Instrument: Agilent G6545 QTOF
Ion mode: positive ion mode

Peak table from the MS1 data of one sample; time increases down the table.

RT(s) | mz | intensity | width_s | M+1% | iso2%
123 | 473.086 | 9.4e3 | 4 | 23 | 28
123 | 137.060 | 8.6e3 | 7 | - | -
123 | 525.103 | 7.4e3 | 5 | 28 | -
123 | 355.134 | 6.6e3 | 13 | - | -
123 | 273.076 | 6.4e3 | 5 | 25 | -
123 | 414.177 | 5.8e3 | 4 | - | -
123 | 502.208 | 5.3e3 | 5 | 40 | -
123 | 491.644 | 5.0e3 | 4 | 51 | -
123 | 327.125 | 4.9e3 | 4 | 23 | 35
123 | 297.112 | 4.1e3 | 5 | - | -
123 | 258.066 | 3.9e3 | 5 | - | -
123 | 476.192 | 3.6e3 | 4 | 31 | -
123 | 465.100 | 3.4e3 | 4 | - | -
123 | 279.170 | 3.1e3 | 4 | - | -
123 | 323.056 | 3.0e3 | 6 | - | -
124 | 545.142 | 9.8e3 | 5 | 34 | -
124 | 489.175 | 9.0e3 | 5 | 38 | -
124 | 520.144 | 5.1e3 | 6 | 35 | -
124 | 331.172 | 4.1e3 | 7 | - | -
124 | 358.131 | 3.1e3 | 5 | - | -
124 | 460.142 | 3.0e3 | 4 | - | -
124 | 401.178 | 7.8e3 | 10 | - | -
124 | 337.143 | 5.3e3 | 4 | - | -
124 | 137.023 | 4.1e3 | 5 | - | -
124 | 227.071 | 3.4e3 | 5 | - | -
124 | 361.183 | 3.1e3 | 8 | - | -
125 | 532.091 | 1.7e4 | 4 | 31 | 9
125 | 107.049 | 1.7e4 | 12 | - | -
125 | 534.197 | 1.4e4 | 4 | - | -
125 | 531.090 | 1.1e4 | 4 | - | -
125 | 238.049 | 8.8e3 | 4 | 27 | -
125 | 301.071 | 7.1e3 | 5 | 21 | -
125 | 463.124 | 5.3e3 | 4 | - | -
125 | 501.080 | 4.9e3 | 4 | 39 | -
125 | 491.063 | 4.7e3 | 5 | 29 | -
125 | 459.124 | 4.3e3 | 6 | - | -
125 | 252.123 | 4.3e3 | 5 | - | -
125 | 257.081 | 3.9e3 | 5 | - | -
125 | 229.086 | 3.8e3 | 6 | - | -
125 | 234.113 | 2.9e3 | 3 | - | -
